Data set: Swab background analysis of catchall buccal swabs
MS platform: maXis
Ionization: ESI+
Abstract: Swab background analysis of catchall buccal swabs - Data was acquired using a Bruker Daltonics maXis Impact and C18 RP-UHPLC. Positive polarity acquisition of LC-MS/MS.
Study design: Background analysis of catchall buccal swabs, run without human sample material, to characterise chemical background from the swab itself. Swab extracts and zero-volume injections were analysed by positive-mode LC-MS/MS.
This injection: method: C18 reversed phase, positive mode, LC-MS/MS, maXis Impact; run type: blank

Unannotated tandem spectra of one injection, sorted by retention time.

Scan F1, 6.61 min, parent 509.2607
Ion m/z   Rel. Int.
===================
135.0819  1
139.0694  1
142.0227  1
143.0703  1
153.1284  1
157.0863  1
162.9956  1
173.0921  1
185.0118  1
209.1205  1
259.1406  1
260.0984  1
303.0919  1
312.3267  1
349.1897  8
350.1995  1
369.0703  1
375.1692  2
393.1783  23
394.1822  7
423.8126  1
509.2614  100

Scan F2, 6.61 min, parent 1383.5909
Ion m/z   Rel. Int.
===================
103.0776  5
173.0871  5
218.1192  4
246.1472  4
309.1234  5
385.1694  4
409.0130  5
433.1959  4
455.1929  7
493.2671  10
494.2771  4
495.2528  6
498.8120  4
509.2658  6
524.2019  6
651.3050  4
717.1161  4
793.3707  7
887.3666  4
953.0042  5
953.7955  5
1011.1353 5
1026.2174 5
1085.7273 4
1147.0826 4
1200.9916 4
1362.6819 6
1383.5930 100

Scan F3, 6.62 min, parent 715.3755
Ion m/z   Rel. Int.
===================
83.0483   4
101.0600  5
103.0752  6
124.0859  11
147.1059  5
155.0708  8
161.0192  6
208.1037  4
217.1066  6
281.1170  4
315.1333  4
363.1968  5
363.2231  7
365.1829  4
414.1840  9
420.2347  4
462.7018  5
493.2592  7
494.2680  5
537.2329  4
539.2556  5
616.2245  4
635.1617  4
681.6391  5
712.3207  6
713.2981  7
713.3318  8
715.3724  100

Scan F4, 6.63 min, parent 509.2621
Ion m/z   Rel. Int.
===================
157.0842  2
172.0971  1
331.1230  2
349.1887  13
350.1903  3
375.1676  2
393.1782  28
394.1807  7
509.2615  100

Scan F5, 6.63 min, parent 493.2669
Ion m/z   Rel. Int.
===================
349.1874  10
375.1641  4
393.1775  100
394.1822  32
493.2674  51

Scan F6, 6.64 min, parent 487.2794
Ion m/z   Rel. Int.
===================
107.0504  6
121.0642  4
123.0807  100
124.0839  9
147.0574  5
172.0952  8
175.0502  20
193.0610  72
194.0668  9
297.1257  17
315.1342  29
316.1364  5
371.1955  6
411.2261  23
412.2265  10

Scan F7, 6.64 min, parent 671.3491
Ion m/z   Rel. Int.
===================
124.0874  7
155.0680  8
175.0886  4
177.0460  5
204.8896  5
209.0196  5
211.1001  6
217.1219  5
258.9870  4
286.0122  5
301.1648  6
319.1766  4
359.0330  6
382.1901  4
436.6912  6
437.1805  5
459.1504  4
487.7156  5
493.2153  15
495.2969  4
552.2171  6
555.2363  5
633.2239  5
662.3331  5
668.2741  5
668.7599  4
669.3616  6
671.3489  100

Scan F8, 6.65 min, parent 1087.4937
Ion m/z   Rel. Int.
===================
552.2354  1
1066.5093 1
1067.5140 1
1087.4935 100

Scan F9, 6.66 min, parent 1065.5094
Ion m/z   Rel. Int.
===================
111.0439  9
129.0546  8
155.0711  100
156.0732  14
173.0818  58
183.1030  9
199.0971  5
201.1132  5
217.1081  71
218.1117  10
227.1282  10
245.1389  10
261.1350  11
345.1529  7
389.1825  40
390.1855  8
417.2116  10
433.2072  37
434.2118  7
443.2296  6
561.2531  8
605.2773  17
606.2845  9
633.3086  9
649.3060  11
993.4476  6
1021.4854 14
1065.5092 85

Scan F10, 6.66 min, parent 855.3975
Ion m/z   Rel. Int.
===================
103.0774  3
155.0686  2
219.0829  4
266.9977  3
271.1510  3
273.0893  2
285.0089  3
392.8440  2
445.2466  2
472.1635  2
509.2616  3
539.2074  3
555.2338  2
561.7318  2
580.0582  3
671.3058  3
671.7998  3
728.3470  2
737.7401  2
754.0895  2
768.6049  2
815.7897  3
852.4412  8
852.9479  17
853.3703  3
853.4427  13
853.5923  3
855.3983  100

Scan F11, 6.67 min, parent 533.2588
Ion m/z   Rel. Int.
===================
83.0498   6
101.0590  7
111.0450  35
127.0762  4
129.0537  7
155.0709  100
156.0737  14
173.0810  48
174.0838  4
199.0973  4
200.1028  13
208.1021  19
217.1085  29
245.1375  6
247.1437  4
261.1317  13
316.1521  5
373.1882  6
389.1801  12
394.1810  4
433.2104  8
477.2298  4
531.2567  6

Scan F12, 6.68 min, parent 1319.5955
Ion m/z   Rel. Int.
===================
155.0726  2
173.0812  1
217.1084  1
433.2079  1
668.2833  2
668.7825  2
669.2854  1
1297.6128 1
1298.6129 2
1299.6174 1
1300.6230 1
1315.6407 1
1316.6362 1
1319.5967 100

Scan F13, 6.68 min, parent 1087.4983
Ion m/z   Rel. Int.
===================
155.0714  2
173.0814  1
217.1096  1
218.1077  1
345.1604  1
391.1904  1
433.2060  1
434.2131  1
978.4708  1
1066.5083 1
1067.5231 1
1083.5441 1
1084.5283 1
1087.4976 100

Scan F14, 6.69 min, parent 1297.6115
Ion m/z   Rel. Int.
===================
111.0452  5
155.0723  100
156.0752  8
173.0824  23
199.0988  4
217.1093  63
218.1118  9
261.1359  7
371.1717  4
389.1830  22
390.1863  5
433.2096  42
434.2127  8
605.2833  12
649.3096  17
650.3124  7
821.3834  6
865.4096  10
866.4138  5
1253.5808 10
1254.5908 5
1297.6118 70

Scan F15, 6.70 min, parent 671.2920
Ion m/z   Rel. Int.
===================
111.0453  6
127.0752  3
155.0723  54
156.0739  8
173.0821  9
217.1096  8
251.0817  11
261.1353  3
273.0660  5
291.0790  4
322.1193  3
358.1626  3
361.1196  10
389.1826  3
430.1688  4
444.1984  4
466.2167  4
552.2495  4
646.2694  3
646.7685  3
660.3021  7
660.8017  5
661.3016  3
668.2843  23
668.7834  19
669.2874  15
669.7863  5
671.2916  100

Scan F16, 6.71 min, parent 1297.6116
Ion m/z   Rel. Int.
===================
111.0451  6
155.0716  100
156.0744  12
173.0820  23
217.1088  58
218.1126  9
261.1350  7
345.1562  4
371.1711  5
389.1825  22
390.1837  6
433.2074  38
434.2115  10
605.2800  12
649.3085  22
650.3123  8
821.3796  7
865.4072  7
866.4092  4
1253.5818 9
1254.5881 6
1297.6110 53

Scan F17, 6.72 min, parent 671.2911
Ion m/z   Rel. Int.
===================
111.0444  6
127.0751  4
145.0199  3
155.0716  33
156.0746  8
173.0814  7
217.1085  8
251.0800  7
273.0645  6
291.0741  6
358.1647  3
361.1167  9
362.1230  3
430.1632  5
430.6738  3
444.2006  3
444.7017  3
538.7220  2
552.2429  3
646.2687  3
646.7693  4
660.2918  3
660.8035  4
668.2828  18
668.7854  14
669.2839  10
669.4188  3
671.2903  100

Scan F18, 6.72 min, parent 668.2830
Ion m/z   Rel. Int.
===================
111.0449  17
155.0716  100
156.0738  11
173.0819  18
217.1084  13
251.0822  18
273.0649  16
291.0729  9
322.1166  14
336.1518  7
344.1298  6
361.1183  22
371.1703  7
430.1710  14
430.6773  9
433.2079  11
444.1983  14
466.2147  6
489.1650  10
538.2250  7
538.7142  8
552.2479  9
552.7473  10
646.7716  7
660.2972  6
660.7997  10
661.3034  6
668.2812  70

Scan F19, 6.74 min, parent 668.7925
Ion m/z   Rel. Int.
===================
111.0437  19
155.0704  100
156.0744  13
173.0819  33
216.0950  9
217.1076  15
251.0803  21
252.0860  11
261.1319  19
273.0681  18
291.0756  9
322.1155  10
361.1141  24
430.1698  19
433.2167  8
434.2035  10
444.1921  9
451.2519  10
471.1511  11
489.1653  13
495.2720  9
552.2478  14
555.6124  8
596.2771  10
622.0176  13
646.2747  19
660.7952  8
661.3084  11

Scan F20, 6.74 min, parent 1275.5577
Ion m/z   Rel. Int.
===================
129.0931  12
155.0709  32
173.0845  13
217.1130  18
239.0898  12
279.0813  13
323.1745  16
346.1614  22
367.2850  14
371.1658  14
389.1664  14
433.2098  13
605.2826  15
607.2799  14
615.2380  14
624.7775  15
641.3366  34
645.2783  12
767.3585  13
939.0433  12
1000.3777 12
1019.5093 14
1034.6420 12
1081.5237 17
1135.4969 12
1181.3673 12
1210.6090 13
1275.5558 100

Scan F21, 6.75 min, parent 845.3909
Ion m/z   Rel. Int.
===================
103.0740  6
123.0818  8
147.0523  5
173.0784  8
173.0976  5
193.0976  7
219.0687  5
259.1087  6
273.0298  6
288.9451  5
309.1515  7
435.7364  6
491.2480  5
509.2074  5
541.2399  6
569.3904  5
592.1334  5
593.1982  6
613.9515  6
641.3291  6
644.3493  5
649.7708  6
653.8670  5
736.0713  6
744.8138  6
799.3305  5
808.4153  6
845.3913  100

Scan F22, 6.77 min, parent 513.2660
Ion m/z   Rel. Int.
===================
103.0767  14
111.0466  7
123.0950  9
123.1203  10
149.0766  8
164.9259  8
169.0074  7
172.0988  11
173.1002  13
193.0699  13
230.8826  7
268.1111  9
275.1407  8
277.1033  7
285.0125  19
286.0085  15
297.1338  8
301.1566  9
305.0235  8
309.0081  7
312.2904  13
313.2866  9
319.0950  8
341.8497  9
344.9767  9
497.7114  8
511.2605  9
513.2651  100

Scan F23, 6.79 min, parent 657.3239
Ion m/z   Rel. Int.
===================
101.0789  4
103.0211  3
111.0458  3
117.0886  3
147.0466  5
151.0835  4
155.0742  7
184.9859  4
208.1013  5
217.1073  4
260.0889  3
305.1551  9
331.1315  6
341.0106  4
349.1880  5
363.1436  3
364.8922  3
391.1664  4
480.1843  3
495.2821  4
497.2579  15
516.1533  4
523.2357  6
540.3150  4
541.2416  7
655.2911  5
655.3273  4
657.3228  100

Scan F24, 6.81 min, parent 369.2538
Ion m/z   Rel. Int.
===================
100.9731  10
105.0707  13
106.0621  16
108.0554  11
109.0642  94
110.0675  11
112.9902  10
121.0368  11
121.0739  15
123.0789  17
124.0868  12
133.1044  12
134.0484  10
149.0715  100
150.0732  17
172.1024  24
189.0719  10
193.0603  16
219.1741  41
220.1807  13
233.9774  10
254.0959  11
257.1275  71
258.1350  14
313.1920  27
315.8679  12
329.0122  11
367.1939  13

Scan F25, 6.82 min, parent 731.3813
Ion m/z   Rel. Int.
===================
89.0638   14
103.0758  100
104.0784  41
133.0854  26
147.0461  23
147.1014  43
170.0222  13
172.0312  23
217.1033  17
223.0317  13
267.0001  36
268.0005  35
268.9817  18
282.9952  27
285.0103  95
286.0112  29
287.0092  43
288.0015  15
311.0322  20
315.0364  14
319.1741  36
325.0337  23
355.0584  18
407.2182  23
408.2294  20
451.2473  26
539.3007  25
671.2335  13

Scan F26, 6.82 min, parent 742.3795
Ion m/z   Rel. Int.
===================
103.0746  25
105.0714  8
132.9944  8
147.1020  9
173.0871  9
231.1244  9
267.0006  11
268.9779  15
275.1478  9
285.0087  18
286.0119  9
313.0259  10
328.8329  9
361.1127  7
393.1872  7
399.8651  8
407.2199  11
414.0344  7
433.1865  7
493.2627  13
494.2738  19
495.2672  11
642.4229  8
696.6916  7
725.5103  7
739.3845  7
740.3916  14
742.3751  100

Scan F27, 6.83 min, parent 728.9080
Ion m/z   Rel. Int.
===================
103.0763  44
134.0903  25
147.1030  14
163.1150  14
266.9932  33
267.9967  24
273.9767  12
282.9898  21
285.0088  100
286.0099  23
287.0028  19
311.0235  40
319.1709  20
325.0358  22
334.3566  13
363.1992  13
393.1747  22
394.1915  19
452.6769  13
463.5406  13
493.2691  58
494.2715  43
495.2699  41
496.2709  18
539.3000  13
648.7272  12
725.3251  15
727.3426  12

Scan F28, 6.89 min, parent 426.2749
Ion m/z   Rel. Int.
===================
100.0760  27
101.0770  6
119.0850  8
120.0879  6
121.0655  8
123.0806  63
148.0878  5
159.0098  6
163.1084  5
172.0972  6
175.0493  7
177.0303  6
178.9985  5
221.8584  5
227.1219  5
240.0839  5
248.1390  100
249.1402  18
285.2698  5
288.9823  6
323.1174  5
326.2161  5
327.3087  5
328.8362  6
344.8901  5
370.2131  27
371.2080  10
426.2737  37

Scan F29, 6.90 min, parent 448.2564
Ion m/z   Rel. Int.
===================
123.0830  7
155.0702  3
156.0801  3
173.0796  4
217.1083  3
219.0798  3
375.1667  62
376.1679  9
377.1751  4
393.1845  3
448.2561  100

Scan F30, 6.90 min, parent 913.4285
Ion m/z   Rel. Int.
===================
101.0810  1
103.0779  2
111.0447  1
147.1023  2
155.0700  2
173.0833  1
189.0905  1
217.1079  2
240.0808  1
361.1236  1
426.2820  1
433.2180  1
443.2718  1
445.1974  1
448.2520  2
449.2684  2
460.2446  1
473.2059  2
493.2626  3
545.2528  1
588.8868  1
660.3089  1
790.3963  2
885.3693  2
885.8997  1
911.4085  3
911.9236  2
913.4289  100

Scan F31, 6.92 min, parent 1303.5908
Ion m/z   Rel. Int.
===================
140.0747  1
155.0682  1
173.0787  1
174.0927  1
217.1073  1
265.1117  1
391.1803  1
427.1223  1
433.2122  1
448.3179  1
493.2677  1
660.2961  1
708.9673  1
790.4070  1
866.4006  1
1009.6747 1
1071.4739 1
1192.0289 1
1225.1798 1
1281.6387 1
1282.6056 2
1283.6123 1
1283.6361 1
1284.6434 1
1298.6152 1
1299.6187 1
1301.6281 1
1303.5906 100

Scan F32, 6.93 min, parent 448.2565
Ion m/z   Rel. Int.
===================
98.9812   12
111.0428  10
122.9715  12
123.0823  11
127.0415  9
132.9852  16
147.0565  9
147.1192  10
149.0668  9
155.0724  16
172.9355  10
173.0872  9
176.0819  10
181.0392  9
186.0952  9
208.1019  10
221.0802  10
237.0928  9
238.0980  9
267.0023  10
323.1496  9
364.9721  9
375.1678  67
376.1668  20
393.1785  10
408.9890  9
433.2108  10
448.2555  100

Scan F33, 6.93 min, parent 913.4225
Ion m/z   Rel. Int.
===================
86.0999   4
103.0773  9
111.0429  3
128.0812  3
149.0668  6
155.0696  6
164.9330  3
217.1064  6
233.1277  4
297.1460  5
361.1166  4
362.1252  3
507.2264  3
649.2845  3
776.8344  4
779.2620  3
779.3320  10
779.8345  11
780.3412  6
780.8467  5
788.2677  3
800.8209  3
882.4110  3
885.3589  7
885.8730  7
910.5842  3
911.0153  4
913.4098  100

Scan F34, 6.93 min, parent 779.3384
Ion m/z   Rel. Int.
===================
111.0437  5
155.0706  28
156.0753  2
173.0814  6
175.0797  2
217.1073  5
251.0822  3
261.1347  3
358.1602  2
361.1182  3
433.2071  5
444.2001  2
466.2075  2
552.2452  3
552.7461  3
574.2589  2
660.2957  3
660.7966  2
754.8253  2
768.3444  5
768.8467  10
769.3497  3
769.8481  2
776.3283  12
776.8306  13
777.3333  8
777.8246  3
779.3390  100

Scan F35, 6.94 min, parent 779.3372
Ion m/z   Rel. Int.
===================
83.0498   2
111.0449  4
155.0709  30
156.0746  6
173.0815  7
174.0848  2
217.1077  5
221.0770  2
251.0822  3
273.0682  2
361.1168  3
389.1823  3
430.1753  2
433.2072  2
444.1963  2
466.2076  3
552.2469  3
574.2549  2
660.2969  2
768.3458  7
768.8473  6
769.3520  3
769.8578  2
776.3273  15
776.8287  9
777.3341  7
777.8354  2
779.3383  100

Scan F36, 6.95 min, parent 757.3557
Ion m/z   Rel. Int.
===================
111.0444  12
155.0711  100
156.0753  10
173.0815  31
174.0844  5
199.0973  4
208.1029  13
217.1079  40
218.1109  6
261.1340  11
316.1522  10
389.1812  21
390.1840  4
424.2007  7
433.2068  19
434.2117  5
477.2306  6
605.2803  4
649.3062  4

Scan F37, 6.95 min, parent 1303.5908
Ion m/z   Rel. Int.
===================
155.0684  1
155.0843  1
157.0778  1
345.1561  1
389.1819  2
402.9762  1
433.2018  1
434.2009  1
527.2792  1
543.2335  1
577.8043  1
641.3222  3
673.2719  1
776.8274  1
779.3384  1
798.2125  1
947.1273  1
947.7147  1
1124.6832 1
1126.6376 1
1273.7716 1
1281.6060 1
1282.6143 2
1283.6155 2
1284.6222 1
1301.5134 1
1301.8781 1
1303.5914 100

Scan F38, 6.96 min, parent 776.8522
Ion m/z   Rel. Int.
===================
111.0444  15
127.0750  9
155.0711  100
156.0721  8
173.0814  15
217.1075  32
251.0824  9
261.1319  6
322.1134  7
361.1178  8
389.1813  10
430.1646  8
433.2065  12
444.2003  15
444.7026  7
466.2085  9
489.1574  6
530.2299  6
538.2162  6
552.2470  12
552.7481  7
574.2599  7
660.2998  7
754.3123  8
768.3436  36
768.8475  14
769.3503  12
769.8427  7

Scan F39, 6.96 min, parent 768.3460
Ion m/z   Rel. Int.
===================
111.0428  14
123.0909  15
149.0731  8
155.0712  100
156.0750  10
173.0795  20
208.1033  8
217.1103  12
250.1113  8
261.1298  7
297.1291  8
314.1259  7
315.1431  10
316.1515  14
358.6617  7
389.1808  18
433.2053  9
444.1918  12
475.2689  8
476.2678  7
530.7394  8
552.2427  8
623.3311  9
660.3043  10
671.2832  7
766.3513  19
766.8459  28
768.3478  25

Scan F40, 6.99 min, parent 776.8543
Ion m/z   Rel. Int.
===================
89.0610   10
103.0760  18
129.0754  11
133.0871  15
139.0272  10
148.0563  10
149.0741  15
155.0698  100
201.0996  12
217.1081  16
266.9998  16
285.0073  19
323.0602  12
327.0410  11
361.1240  13
389.1833  13
397.2127  24
407.2245  11
433.2050  23
539.2100  10
582.7610  10
583.3355  18
649.3097  15
768.3463  19
768.8472  15
769.3614  12
773.3346  14
773.4772  13

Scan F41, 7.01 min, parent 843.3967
Ion m/z   Rel. Int.
===================
103.0771  4
123.0928  4
134.0928  4
147.1025  4
149.0183  4
152.0847  3
156.9507  4
173.0950  4
227.1309  4
271.1637  4
285.0063  4
312.8540  3
359.0031  3
387.3577  4
479.8839  3
493.2595  3
494.7133  3
541.2537  6
547.1625  4
584.2089  4
641.3298  6
642.3434  5
651.3276  4
718.1442  4
799.3760  4
802.2054  4
812.3395  4
843.3958  100

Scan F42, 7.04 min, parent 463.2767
Ion m/z   Rel. Int.
===================
112.0453  13
115.0558  11
119.0862  10
121.0652  12
121.0827  15
123.0915  24
129.0708  12
134.0442  11
147.0878  11
149.0712  17
149.1029  10
166.0916  10
185.1200  13
190.1089  10
214.1295  10
227.0529  10
248.9374  13
272.1598  12
291.0407  15
315.1509  10
315.1862  10
365.7206  11
374.2408  10
403.1396  10
429.4096  11
438.0800  10
460.7731  12
463.2749  100

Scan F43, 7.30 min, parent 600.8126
Ion m/z   Rel. Int.
===================
89.0601   19
103.0759  100
123.0883  19
133.0879  19
134.0696  19
145.0669  19
147.0494  26
147.1039  49
149.0720  26
151.0850  27
177.1149  20
195.1153  25
217.1074  18
219.0753  23
267.0005  41
283.0300  33
284.0303  27
285.0096  83
286.0080  27
297.0470  97
298.0516  31
309.0422  31
327.0544  33
389.2147  23
451.2505  25
477.2590  20
495.2845  22
539.3022  23

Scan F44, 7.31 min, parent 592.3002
Ion m/z   Rel. Int.
===================
89.0594   41
103.0757  90
119.0502  42
121.0679  38
123.0914  33
133.0860  58
145.0693  32
147.0546  58
147.1048  50
152.0087  34
160.0881  34
165.0919  41
177.0421  40
189.0945  53
191.0826  41
209.1183  34
247.2012  38
267.0006  36
283.0290  41
285.0106  91
286.0115  40
291.2356  78
297.0479  100
298.0450  35
301.0351  54
319.1733  43
359.0266  43
363.1914  36

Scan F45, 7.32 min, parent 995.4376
Ion m/z   Rel. Int.
===================
83.0520   3
111.0436  3
155.0704  10
156.0742  3
173.0820  5
217.1071  11
389.1815  5
433.2076  8
433.2582  3
434.2097  3
444.7050  3
455.1953  3
552.2462  3
649.3021  3
660.2953  3
662.3065  3
746.8336  3
768.8492  3
984.4514  11
984.9431  11
985.4537  9
985.9623  3
991.4843  3
992.4313  8
992.9355  12
993.4433  3
993.5378  4
995.4369  100

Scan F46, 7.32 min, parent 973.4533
Ion m/z   Rel. Int.
===================
111.0443  10
155.0708  100
156.0755  13
173.0819  31
174.0858  7
208.1023  12
217.1070  71
218.1127  8
261.1328  17
316.1520  9
345.1530  10
371.1704  9
389.1814  35
424.2028  15
424.7019  9
433.2076  38
434.2118  9
477.2315  14
532.2518  12
605.2774  19
606.2830  11
640.3062  7
640.7992  8
649.3047  19
693.3311  11
821.3735  8
822.3819  6
909.4272  8

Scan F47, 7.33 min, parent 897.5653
Ion m/z   Rel. Int.
===================
121.0981  9
133.0869  34
133.1228  8
134.0895  7
135.0813  10
149.0966  8
166.0930  9
175.0872  10
177.1129  20
191.1061  15
193.0977  81
194.1023  14
219.1208  10
221.1386  13
245.1844  9
247.2066  23
248.2135  8
291.2332  37
292.2336  9
317.2440  8
335.2560  8
371.2240  7
623.3628  8
749.4969  7
876.9036  9
880.8585  7
895.4456  7
897.5671  100

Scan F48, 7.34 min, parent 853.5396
Ion m/z   Rel. Int.
===================
89.0607   16
103.0764  12
111.0443  11
121.0640  13
133.0865  27
149.0723  19
149.1071  8
155.0708  19
165.0901  13
173.0804  14
175.0876  16
177.1128  24
191.1103  14
193.0975  93
194.1024  12
217.1078  13
221.1396  10
247.2068  33
265.1579  12
273.2225  9
281.1472  11
291.2312  60
292.2351  9
315.1810  9
325.1712  9
389.1781  9
705.4764  11
853.5370  100

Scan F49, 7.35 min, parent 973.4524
Ion m/z   Rel. Int.
===================
111.0427  18
147.1047  11
155.0715  100
156.0720  10
173.0818  45
199.0977  7
208.1004  7
217.1080  51
261.1342  16
316.1490  10
371.1678  9
389.1805  28
390.1834  7
424.1968  9
433.2077  27
477.2303  13
532.2524  13
605.2802  18
606.2820  7
640.3013  13
640.4038  7
640.7980  11
649.3040  19
693.3237  7
748.3490  7
821.3770  9
910.4512  7
970.4409  7

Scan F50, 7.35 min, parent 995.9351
Ion m/z   Rel. Int.
===================
89.0601   10
155.0721  47
172.1009  12
173.0796  16
217.1075  14
221.0832  14
246.1691  11
371.1758  11
431.1667  11
433.2019  15
455.1840  11
535.3066  11
586.3309  12
650.3112  12
747.5021  11
768.8320  10
769.3701  11
877.9043  16
962.9202  12
984.4466  22
984.9540  18
985.4461  18
992.4194  15
993.4153  16
993.4753  31
993.5562  20
993.9278  11
995.9417  100

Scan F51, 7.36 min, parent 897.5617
Ion m/z   Rel. Int.
===================
89.0597   16
103.0746  13
113.0599  14
121.0636  19
133.0867  23
145.0741  15
147.0782  21
147.1016  23
163.0744  16
163.1145  14
165.0911  19
175.0901  22
177.1145  59
193.0974  84
194.1056  22
209.1117  14
210.1134  14
216.9258  13
221.1375  18
223.1187  14
247.2067  53
291.2321  39
317.2467  31
633.3744  13
692.1284  13
749.4990  22
895.3863  16
897.5648  100
